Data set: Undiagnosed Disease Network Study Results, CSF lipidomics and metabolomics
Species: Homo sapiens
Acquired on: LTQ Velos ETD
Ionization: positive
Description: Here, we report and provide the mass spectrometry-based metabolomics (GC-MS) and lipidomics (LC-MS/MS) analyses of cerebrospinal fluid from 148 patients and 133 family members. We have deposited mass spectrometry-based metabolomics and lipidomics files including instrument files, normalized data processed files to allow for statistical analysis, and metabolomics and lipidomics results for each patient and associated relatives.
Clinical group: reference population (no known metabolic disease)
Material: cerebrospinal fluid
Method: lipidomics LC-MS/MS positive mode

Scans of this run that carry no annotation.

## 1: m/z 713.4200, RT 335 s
mass	123.117	159.066	166.160	202.108	216.124	242.140	285.182	298.202	416.230	459.272	499.304	538.340	581.382	713.425
RelativeIntensity	0.10	0.03	0.03	0.02	1.00	0.05	0.02	0.34	0.02	0.02	0.34	0.02	0.03	0.84

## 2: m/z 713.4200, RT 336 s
mass	159.026	166.127	216.081	242.040	298.153	367.272	406.231	416.191	459.215	499.265	525.313	538.277	581.363	657.284
RelativeIntensity	0.04	0.02	0.77	0.03	0.66	0.02	0.01	0.12	0.03	1.00	0.02	0.05	0.42	0.03

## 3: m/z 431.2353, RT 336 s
mass	263.048	319.110	375.174	431.241
RelativeIntensity	0.14	0.70	1.00	0.01

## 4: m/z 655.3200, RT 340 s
mass	181.027	283.110	313.121	339.173	369.184	487.130	543.193	599.256	655.318
RelativeIntensity	0.02	0.03	0.07	0.01	0.22	0.03	0.51	1.00	0.64

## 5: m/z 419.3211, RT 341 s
mass	133.085	134.091	149.079	150.086	162.111	163.117	190.084	191.090	191.112	192.096	208.117	209.123	372.310	373.316
RelativeIntensity	0.04	0.03	0.02	0.02	0.23	0.45	0.07	0.93	0.03	1.00	0.04	0.65	0.04	0.08

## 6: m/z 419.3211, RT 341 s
mass	162.126	163.139	190.095	191.115	192.071	208.231	209.148	299.319	372.356	373.315	399.430	400.303	401.333
RelativeIntensity	0.02	0.05	0.02	0.13	0.13	0.10	1.00	0.01	0.07	0.10	0.01	0.17	0.26

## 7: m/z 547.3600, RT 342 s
mass	273.785	331.215	475.078	475.942	487.298	488.249	503.254	504.582	515.225	528.716	529.376	530.330	538.214	538.879
RelativeIntensity	0.02	0.02	0.10	0.03	0.16	0.05	0.02	0.01	0.02	0.03	0.30	0.24	1.00	0.23

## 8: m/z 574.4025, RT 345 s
mass	273.221	425.216	433.878	468.365	487.313	497.400	502.384	515.053	529.187	539.288	555.700	556.410	557.396	565.416
RelativeIntensity	0.05	0.13	0.04	0.04	0.03	0.13	0.05	0.05	0.05	0.06	0.07	1.00	0.70	0.04

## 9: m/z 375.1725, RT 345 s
mass	263.048	319.110	375.174
RelativeIntensity	0.47	1.00	0.59

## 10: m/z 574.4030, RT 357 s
mass	451.348	481.321	485.218	487.340	488.349	497.310	499.350	516.427	518.196	530.276	539.372	556.431	557.328	574.396
RelativeIntensity	0.19	0.19	0.16	0.69	0.58	0.24	0.18	0.18	0.16	0.17	0.25	0.85	0.71	1.00

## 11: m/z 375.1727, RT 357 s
mass	263.048	319.110	320.115	375.174
RelativeIntensity	0.50	1.00	0.03	0.62

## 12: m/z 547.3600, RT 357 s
mass	341.154	431.072	432.287	459.411	475.071	487.275	488.345	489.521	491.276	529.307	530.396	531.403	538.160	538.904
RelativeIntensity	0.06	0.16	0.07	0.06	0.16	0.89	0.81	0.14	0.09	0.96	0.94	0.08	1.00	0.39

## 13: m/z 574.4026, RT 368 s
mass	133.086	142.080	169.087	173.854	259.275	277.226	288.955	311.184	381.902	415.723	445.051	454.082	465.971	533.580
RelativeIntensity	1.00	0.80	0.72	0.74	0.69	0.71	0.92	0.72	0.69	0.69	0.72	0.70	0.69	0.78

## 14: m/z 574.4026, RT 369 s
mass	481.250	489.304	497.344	513.284	514.309	515.176	516.231	517.041	519.167	537.965	539.273	556.361	557.366	565.438
RelativeIntensity	0.31	0.10	0.22	0.13	0.19	0.18	0.13	0.14	0.21	0.25	0.32	0.46	1.00	0.24

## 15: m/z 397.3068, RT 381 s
mass	137.097	209.123	257.161	267.149	271.169	309.212	337.178	339.149	351.218	353.964	355.165	361.139	379.232	380.174
RelativeIntensity	0.06	0.07	0.06	0.15	0.22	0.12	0.24	0.12	0.21	0.06	0.07	0.19	1.00	0.10

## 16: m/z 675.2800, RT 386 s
mass	200.990	333.085	387.150	388.154	389.148	506.102	507.094	561.160	562.162	563.157	617.221	618.225	619.220	675.283
RelativeIntensity	0.02	0.06	0.01	0.02	0.13	0.01	0.11	0.02	0.11	0.76	0.01	0.11	1.00	0.37

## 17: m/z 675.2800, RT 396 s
mass	200.990	331.086	332.090	333.084	388.153	389.147	506.099	507.093	561.160	562.162	563.156	618.225	619.219	675.283
RelativeIntensity	0.05	0.02	0.03	0.15	0.03	0.18	0.03	0.21	0.03	0.15	1.00	0.09	0.71	0.13

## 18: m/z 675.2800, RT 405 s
mass	200.990	331.087	332.091	333.084	388.154	389.147	506.100	507.093	561.159	562.162	563.156	618.225	619.219	675.283
RelativeIntensity	0.05	0.02	0.02	0.15	0.03	0.17	0.03	0.21	0.04	0.15	1.00	0.10	0.69	0.13

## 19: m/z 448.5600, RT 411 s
mass	129.061	131.053	132.065	141.149	142.172	148.110	191.159	192.114	209.151	210.153	275.025	289.150	290.168	402.453
RelativeIntensity	0.87	1.00	0.08	0.15	0.07	0.26	0.06	0.09	0.29	0.25	0.30	0.11	0.18	0.11

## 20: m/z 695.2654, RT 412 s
mass	427.143	489.099	639.203	640.206	695.266
RelativeIntensity	0.05	0.03	0.13	0.02	1.00

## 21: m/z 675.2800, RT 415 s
mass	200.990	331.087	332.090	333.084	388.153	389.147	506.100	507.093	561.160	562.162	563.157	618.225	619.219	675.283
RelativeIntensity	0.05	0.02	0.02	0.15	0.03	0.17	0.04	0.21	0.03	0.15	1.00	0.09	0.71	0.14

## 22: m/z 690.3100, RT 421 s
mass	505.319	506.272	552.399	599.421	613.310	630.317	631.356	632.259	647.420	655.438	658.464	672.449	673.426	681.658
RelativeIntensity	0.31	0.23	0.12	0.16	0.47	0.12	0.82	0.13	0.13	0.15	0.16	0.83	1.00	0.13

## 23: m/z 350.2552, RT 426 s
mass	115.045	117.125	143.042	144.105	159.163	171.110	189.067	217.092	218.135	305.248	318.302	332.254	333.225
RelativeIntensity	0.03	0.01	0.06	0.05	0.01	1.00	0.01	0.01	0.88	0.04	0.01	0.07	0.04

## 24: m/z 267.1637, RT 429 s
mass	123.046	169.051	179.185	183.138	193.132	197.166	203.232	207.146	209.119	211.155	225.213	231.190	239.127	249.162
RelativeIntensity	0.34	0.61	0.14	0.13	0.09	0.17	0.14	0.15	0.31	0.26	0.26	0.14	0.13	1.00

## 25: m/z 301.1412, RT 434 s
mass	173.214	213.189	217.029	240.255	241.231	243.152	245.152	255.290	257.181	259.233	265.222	269.220	273.181	283.182
RelativeIntensity	0.09	0.09	0.09	0.13	0.13	0.14	0.13	0.20	0.12	0.17	0.08	0.06	0.19	1.00

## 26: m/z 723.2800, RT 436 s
mass	245.089	310.992	367.072	423.090	437.152	611.128	667.214	705.485	706.516
RelativeIntensity	0.02	0.02	0.24	0.08	0.20	0.05	1.00	0.04	0.02

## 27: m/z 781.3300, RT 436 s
mass	202.874	207.224	239.117	245.096	268.945	367.063	423.129	437.142	638.392	659.273	667.211	699.288	723.276	729.096
RelativeIntensity	0.05	0.05	0.05	0.06	0.06	0.34	0.08	0.26	0.05	0.05	0.35	0.06	1.00	0.05

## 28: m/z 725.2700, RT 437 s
mass	245.094	312.998	367.064	368.067	369.061	383.076	425.124	437.142	438.146	439.139	613.149	668.216	669.211	725.275
RelativeIntensity	0.17	0.16	0.16	0.15	1.00	0.07	0.12	0.08	0.11	0.64	0.10	0.06	0.30	0.27

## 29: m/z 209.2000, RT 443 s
mass	121.106	139.141	149.124	151.129	152.084	153.175	163.177	165.156	167.108	177.158	181.212	182.226	191.074	192.132
RelativeIntensity	0.04	0.32	0.52	0.11	0.11	0.11	0.09	0.04	0.41	0.03	0.05	0.43	1.00	0.08

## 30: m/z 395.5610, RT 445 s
mass	90.126	94.080	95.086	96.093
RelativeIntensity	0.02	0.02	1.00	0.02

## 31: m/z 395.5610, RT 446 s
mass	94.107	95.109	96.096	239.301	267.230	281.158	307.245	335.194	337.265	339.265	348.713	359.276	377.444	378.222
RelativeIntensity	0.05	0.96	0.11	0.03	0.02	0.01	0.02	0.04	0.02	0.01	0.02	0.01	1.00	0.06

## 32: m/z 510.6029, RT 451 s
mass	133.085	134.091	150.086	162.111	163.117	164.124	190.084	191.090	192.096	192.118	193.102	209.123	210.129	211.134
RelativeIntensity	0.05	0.04	0.03	0.09	0.49	0.33	0.02	0.41	1.00	0.02	0.36	0.03	0.75	0.03

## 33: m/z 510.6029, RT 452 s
mass	133.115	150.042	162.106	163.102	164.094	191.081	192.090	193.143	209.133	210.125	211.098	462.670	492.581	493.413
RelativeIntensity	0.02	0.03	0.03	0.14	0.03	0.16	0.38	0.14	0.06	1.00	0.07	0.02	0.63	0.05

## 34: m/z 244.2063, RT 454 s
mass	115.054	116.029	123.110	148.992	159.188	175.840	184.055	198.164	199.195	202.832	209.237	215.228	226.251	227.177
RelativeIntensity	0.05	0.13	0.15	0.06	0.04	0.08	0.20	0.04	0.04	0.05	0.07	0.05	1.00	0.56

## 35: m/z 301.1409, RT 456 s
mass	213.089	219.110	227.149	231.268	241.182	243.090	245.129	255.239	257.250	259.164	269.277	273.160	283.174	284.215
RelativeIntensity	0.10	0.08	0.11	0.08	0.12	0.10	0.16	0.26	0.08	0.18	0.08	0.21	1.00	0.06

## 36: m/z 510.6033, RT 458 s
mass	133.060	134.086	149.088	150.064	162.142	163.106	164.129	191.120	192.118	193.088	210.101	211.098	462.560	493.453
RelativeIntensity	0.02	0.01	0.02	0.03	0.04	0.13	0.03	0.17	0.37	0.13	1.00	0.08	0.03	0.07

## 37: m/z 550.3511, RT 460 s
mass	125.007	184.112	323.080	489.702	490.789	492.896	505.592	506.550	531.445	532.347	533.341	541.256	541.864	542.504
RelativeIntensity	0.01	1.00	0.01	0.02	0.03	0.02	0.30	0.14	0.02	0.05	0.04	0.01	0.02	0.02

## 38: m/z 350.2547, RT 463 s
mass	115.060	143.042	144.131	171.084	189.138	218.088	290.220	332.291	333.210
RelativeIntensity	0.04	0.06	0.06	1.00	0.01	0.95	0.01	0.06	0.03

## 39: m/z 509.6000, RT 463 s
mass	133.085	134.091	149.079	150.086	162.111	163.117	164.124	190.084	191.090	191.112	192.096	193.102	209.123	210.129
RelativeIntensity	0.09	0.02	0.02	0.02	0.29	0.58	0.21	0.09	0.82	0.03	1.00	0.23	0.49	0.48

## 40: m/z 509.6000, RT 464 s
mass	133.122	149.081	150.145	162.123	163.111	164.193	190.075	191.082	192.063	193.104	209.105	210.116	211.071	491.594
RelativeIntensity	0.03	0.03	0.03	0.13	0.12	0.03	0.06	0.36	0.45	0.10	0.76	0.77	0.03	1.00

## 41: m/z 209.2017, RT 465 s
mass	113.128	125.098	139.131	149.048	151.138	152.159	153.155	165.131	167.147	177.111	182.048	190.122	191.118	192.139
RelativeIntensity	0.03	0.04	0.24	0.28	0.12	0.12	0.06	0.03	0.27	0.04	0.30	0.06	1.00	0.44

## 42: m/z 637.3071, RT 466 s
mass	147.117	239.048	295.110	337.025	393.088	469.119	525.181	581.245	637.307
RelativeIntensity	0.01	0.01	0.01	0.07	0.16	0.05	0.39	1.00	0.13

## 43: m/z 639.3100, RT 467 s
mass	337.025	338.029	339.030	393.088	394.091	395.093	470.121	471.126	525.184	526.185	527.188	582.249	583.251	639.314
RelativeIntensity	0.03	0.04	0.03	0.05	0.09	0.07	0.02	0.02	0.02	0.16	0.31	0.25	1.00	0.15

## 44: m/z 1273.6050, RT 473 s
mass	469.128	525.171	581.211	637.297	637.999
RelativeIntensity	0.02	0.11	0.37	1.00	0.03

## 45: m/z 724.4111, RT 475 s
mass	480.342	575.206	601.481	636.168	637.335	638.348	659.309	660.343	666.423	680.469	690.465	702.945	706.582	707.557
RelativeIntensity	0.32	0.24	0.16	0.19	0.37	1.00	0.14	0.16	0.21	0.18	0.28	0.15	0.53	0.72

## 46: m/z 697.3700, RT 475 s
mass	103.892	126.077	144.911	145.074	154.071	218.792	228.093	309.037	347.187	349.056	456.109	525.164	581.239	659.289
RelativeIntensity	0.08	0.06	0.06	0.06	0.06	0.06	0.06	0.06	0.06	0.06	0.06	0.15	0.10	1.00

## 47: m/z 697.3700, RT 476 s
mass	378.459	511.478	573.312	625.987	637.286	638.282	639.284	658.656	659.329	660.310	667.661	669.704	679.262	688.519
RelativeIntensity	0.02	0.01	0.01	0.04	1.00	0.14	0.02	0.04	0.41	0.12	0.03	0.02	0.03	0.15

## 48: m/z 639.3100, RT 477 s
mass	337.025	338.028	339.030	393.088	394.091	395.093	470.121	471.125	525.176	526.185	527.187	582.248	583.250	639.314
RelativeIntensity	0.02	0.03	0.02	0.05	0.08	0.07	0.02	0.03	0.03	0.16	0.31	0.24	1.00	0.15

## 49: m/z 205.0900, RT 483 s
mass	83.116	109.138	121.060	135.152	145.058	147.172	149.109	161.125	163.193	164.068	177.167	187.122	187.944	202.095
RelativeIntensity	0.03	0.12	0.21	0.10	0.14	0.15	1.00	0.11	0.34	0.16	0.15	0.36	0.07	0.06

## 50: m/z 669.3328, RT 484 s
mass	181.027	189.032	227.048	245.095	283.110	313.121	339.173	353.189	369.184	383.200	501.146	557.208	613.271	669.335
RelativeIntensity	0.20	0.04	0.03	0.08	0.12	0.34	0.03	0.03	1.00	0.03	0.04	0.54	0.81	0.32

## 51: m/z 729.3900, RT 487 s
mass	203.902	314.127	369.184	370.187	384.849	502.458	558.210	559.212	613.269	614.275	615.276	669.332	670.337	671.340
RelativeIntensity	0.05	0.09	0.27	0.27	0.05	0.05	0.15	0.08	0.30	0.75	0.31	0.13	1.00	0.52

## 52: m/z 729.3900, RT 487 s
mass	669.461	670.385	671.355
RelativeIntensity	0.20	1.00	0.18

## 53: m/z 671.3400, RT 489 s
mass	181.027	283.110	313.121	314.124	369.184	370.187	371.190	557.209	558.212	559.214	613.270	614.275	615.277	671.340
RelativeIntensity	0.25	0.11	0.27	0.24	0.69	0.94	0.35	0.14	0.59	0.36	0.11	1.00	0.77	0.43

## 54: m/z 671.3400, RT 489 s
mass	369.184	370.162	371.128	557.192	558.194	559.187	613.572	614.357	615.186
RelativeIntensity	0.04	0.05	0.02	0.02	0.06	0.03	0.17	1.00	0.46

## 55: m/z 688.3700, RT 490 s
mass	184.004	385.221	470.257	471.192	503.422	628.424	629.350	630.335	644.303	645.454	653.450	670.370	671.358	679.946
RelativeIntensity	0.02	0.01	0.03	0.02	0.03	0.03	0.04	0.01	0.02	0.04	0.02	0.10	1.00	0.02

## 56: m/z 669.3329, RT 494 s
mass	181.027	189.032	227.048	245.095	283.110	313.121	339.173	353.189	369.184	383.199	501.145	557.208	613.271	669.334
RelativeIntensity	0.17	0.03	0.03	0.08	0.12	0.29	0.03	0.03	1.00	0.03	0.04	0.55	0.98	0.46

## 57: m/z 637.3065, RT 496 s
mass	147.117	239.047	295.110	337.025	393.088	469.119	525.181	581.244	637.306
RelativeIntensity	0.01	0.01	0.01	0.07	0.16	0.05	0.37	1.00	0.15

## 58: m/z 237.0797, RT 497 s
mass	104.084	123.048	137.169	159.160	163.213	177.077	179.226	191.219	195.063	201.237	205.115	209.133	219.147	220.093
RelativeIntensity	0.20	0.07	0.07	0.03	0.04	0.05	0.09	0.09	0.04	0.07	0.03	0.07	1.00	0.03

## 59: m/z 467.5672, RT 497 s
mass	120.081	121.087	122.090	131.050	149.060	167.093	168.097
RelativeIntensity	0.36	0.53	0.01	0.01	0.01	1.00	0.02

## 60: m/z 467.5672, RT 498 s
mass	120.051	121.074	167.081	168.095	407.190	448.689
RelativeIntensity	0.17	0.22	1.00	0.04	0.02	0.04

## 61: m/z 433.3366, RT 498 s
mass	133.109	134.091	162.111	163.096	163.117	164.101	191.112	192.097	204.100	205.106	206.112	223.139	372.310	373.316
RelativeIntensity	0.04	0.04	0.20	0.04	0.66	0.05	0.09	0.04	0.06	1.00	0.97	0.63	0.06	0.24

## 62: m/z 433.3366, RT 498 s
mass	133.111	163.130	166.217	204.204	205.124	206.127	223.124	372.263	373.277	400.347	401.287	414.350	415.327
RelativeIntensity	0.01	0.02	0.01	0.02	0.14	0.12	1.00	0.05	0.16	0.21	0.61	0.10	0.17

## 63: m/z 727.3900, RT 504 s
mass	184.074	239.032	295.106	369.182	371.126	427.189	559.154	613.271	615.214	669.333	671.277
RelativeIntensity	0.02	0.12	0.02	0.02	0.17	1.00	0.01	0.06	0.17	0.15	0.44

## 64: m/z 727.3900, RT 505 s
mass	427.189	427.975	615.156	667.432	669.332	671.272	672.265	683.619	695.450	708.751	709.524	710.593	718.773	727.388
RelativeIntensity	0.44	0.02	0.04	0.06	0.53	1.00	0.04	0.03	0.03	0.03	0.05	0.03	0.02	0.20

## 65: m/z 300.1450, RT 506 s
mass	211.061	239.186	240.299	241.107	242.155	243.206	254.224	264.174	265.183	268.258	272.309	281.273	282.275	283.232
RelativeIntensity	0.06	0.05	0.12	0.19	0.06	0.05	0.10	0.10	0.15	0.11	0.04	0.05	0.44	1.00

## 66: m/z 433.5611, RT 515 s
mass	90.055	91.061	114.067	133.083	133.108	134.087
RelativeIntensity	0.02	0.02	0.05	1.00	0.20	0.01

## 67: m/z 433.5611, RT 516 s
mass	114.049	133.055	414.765	416.205
RelativeIntensity	0.04	1.00	0.06	0.04

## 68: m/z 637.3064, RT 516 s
mass	147.117	239.048	295.110	337.025	393.087	469.118	525.181	581.244	637.305
RelativeIntensity	0.01	0.01	0.01	0.07	0.17	0.05	0.39	1.00	0.15

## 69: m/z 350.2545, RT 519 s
mass	115.048	117.099	143.074	144.090	159.112	170.152	171.080	189.195	218.112	290.216	315.203	332.138	333.234
RelativeIntensity	0.03	0.01	0.06	0.07	0.01	0.01	1.00	0.02	0.93	0.01	0.01	0.07	0.06

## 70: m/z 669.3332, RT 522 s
mass	181.027	189.032	245.095	283.111	313.122	314.125	369.184	370.187	501.147	557.209	558.212	613.272	614.276	669.335
RelativeIntensity	0.22	0.04	0.09	0.14	0.34	0.04	1.00	0.17	0.04	0.52	0.12	0.85	0.22	0.36

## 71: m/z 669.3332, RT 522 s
mass	368.970	557.337	613.415
RelativeIntensity	0.02	0.13	1.00

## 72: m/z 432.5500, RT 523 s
mass	114.130	132.138	133.022	320.987	322.774	386.443	396.250	397.159	415.021
RelativeIntensity	0.06	0.05	1.00	0.05	0.04	0.04	0.03	0.04	0.59

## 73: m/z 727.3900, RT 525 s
mass	471.366	490.001	513.339	642.614	661.476	664.547	667.424	669.226	670.052	681.728	695.565	702.255	708.842	709.674
RelativeIntensity	0.12	0.12	0.16	0.17	0.22	0.12	0.13	1.00	0.33	0.29	0.13	0.13	0.15	0.16

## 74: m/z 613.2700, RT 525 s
mass	181.027	189.032	227.048	239.048	245.095	257.058	283.110	297.126	313.121	327.137	369.184	501.146	557.208	613.271
RelativeIntensity	0.09	0.06	0.06	0.02	0.09	0.03	0.14	0.03	1.00	0.03	0.27	0.08	0.68	0.25

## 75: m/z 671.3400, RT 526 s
mass	181.027	283.110	313.121	314.124	369.184	370.187	371.190	557.208	558.212	559.214	613.270	614.275	615.277	671.340
RelativeIntensity	0.24	0.11	0.25	0.22	0.64	0.88	0.27	0.15	0.55	0.28	0.12	1.00	0.62	0.34

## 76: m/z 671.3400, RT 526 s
mass	369.177	370.186	371.269	557.212	558.195	559.175	613.649	614.319	615.125
RelativeIntensity	0.04	0.06	0.01	0.02	0.05	0.02	0.23	1.00	0.32

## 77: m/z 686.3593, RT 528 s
mass	477.444	571.521	601.126	609.449	625.658	626.749	627.495	628.469	629.417	633.427	642.027	651.613	668.553	669.486
RelativeIntensity	0.10	0.06	0.13	0.08	0.09	0.14	0.14	0.06	0.08	0.06	0.06	0.05	0.16	1.00

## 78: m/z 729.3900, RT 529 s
mass	267.128	605.759	613.419	614.438	644.195	669.350	670.373	671.392	673.308	681.344	685.015	696.826	711.463	712.697
RelativeIntensity	0.03	0.02	0.05	0.06	0.08	0.47	0.58	1.00	0.05	0.02	0.03	0.03	0.18	0.03

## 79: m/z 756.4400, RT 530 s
mass	613.391	669.433	671.513	696.408	697.426	698.350	713.587	720.540	724.377	737.616	738.562	739.406	747.549	756.445
RelativeIntensity	0.12	1.00	0.08	0.11	0.14	0.17	0.26	0.08	0.13	0.08	0.23	0.09	0.12	0.69

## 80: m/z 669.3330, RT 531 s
mass	181.027	189.032	227.048	245.095	283.110	313.121	339.174	353.189	369.184	383.200	501.145	557.208	613.271	669.334
RelativeIntensity	0.20	0.03	0.03	0.08	0.13	0.33	0.03	0.02	1.00	0.04	0.04	0.56	0.96	0.40

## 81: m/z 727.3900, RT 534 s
mass	373.372	429.338	599.228	620.996	651.338	655.499	667.407	669.368	678.250	683.689	695.558	709.361	710.353	718.857
RelativeIntensity	0.16	0.15	0.19	0.17	0.18	0.23	0.27	1.00	0.18	0.18	0.17	0.33	0.31	0.14

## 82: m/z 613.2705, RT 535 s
mass	181.027	189.032	227.048	239.048	245.095	283.110	297.125	313.121	327.136	369.184	383.200	501.146	557.207	613.271
RelativeIntensity	0.07	0.06	0.06	0.02	0.08	0.12	0.03	1.00	0.02	0.29	0.02	0.08	0.83	0.39

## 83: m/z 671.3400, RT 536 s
mass	181.027	283.111	313.121	314.125	315.126	369.184	370.187	371.190	557.209	558.211	559.214	614.274	615.277	671.336
RelativeIntensity	0.19	0.07	0.18	0.18	0.08	0.43	0.70	0.42	0.07	0.34	0.47	0.52	1.00	0.47

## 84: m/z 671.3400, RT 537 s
mass	369.220	370.229	371.240	558.281	559.219	593.233	611.421	613.439	614.347	615.307	616.003	635.447	653.316	654.611
RelativeIntensity	0.02	0.03	0.03	0.02	0.05	0.02	0.02	0.06	0.24	1.00	0.02	0.01	0.06	0.04

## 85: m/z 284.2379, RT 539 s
mass	184.163	200.034	210.184	213.198	224.191	225.113	227.108	238.294	241.272	242.152	249.309	252.267	266.070	267.197
RelativeIntensity	0.10	0.12	0.06	0.07	0.86	0.11	0.08	0.14	0.15	0.07	0.21	0.19	1.00	0.66

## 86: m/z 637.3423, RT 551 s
mass	147.117	165.032	229.100	239.084	241.063	297.126	337.025	353.189	393.088	469.159	525.159	525.225	581.286	637.345
RelativeIntensity	0.01	0.15	0.03	0.02	0.07	0.12	0.02	1.00	0.05	0.02	0.06	0.23	0.93	0.99

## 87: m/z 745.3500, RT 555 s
mass	615.303	657.366	660.258	663.318	685.224	686.431	687.377	689.309	701.486	702.480	709.274	713.439	727.488	728.548
RelativeIntensity	0.05	0.04	0.09	0.04	0.23	0.11	0.11	0.06	0.50	0.72	0.06	0.05	1.00	0.53

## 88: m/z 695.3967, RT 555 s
mass	90.969	184.073	353.188	367.923	479.939	525.214	528.960	543.721	571.840	581.280	634.833	637.344	673.044
RelativeIntensity	0.02	0.09	0.21	0.02	0.03	0.04	0.03	0.02	0.02	0.43	0.02	1.00	0.03

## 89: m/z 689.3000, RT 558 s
mass	198.993	200.990	331.087	333.084	387.150	388.153	389.147	521.109	575.175	576.178	577.172	632.240	633.235	689.298
RelativeIntensity	0.08	0.17	0.06	0.21	0.12	0.16	0.59	0.14	0.06	0.21	0.77	0.29	1.00	0.22

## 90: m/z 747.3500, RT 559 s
mass	357.380	547.408	587.339	613.279	670.397	687.325	688.441	689.571	703.226	728.801	729.592	730.336	731.253	738.907
RelativeIntensity	0.08	0.10	0.07	0.23	0.08	0.63	0.25	0.19	0.10	0.13	0.33	1.00	0.10	0.19

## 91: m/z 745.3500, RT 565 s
mass	441.330	615.251	659.370	660.189	671.447	685.410	686.425	698.495	701.440	706.893	717.241	726.872	727.524	728.585
RelativeIntensity	0.06	0.05	0.07	0.18	0.06	0.14	0.11	0.06	0.09	0.06	0.07	0.07	1.00	0.44
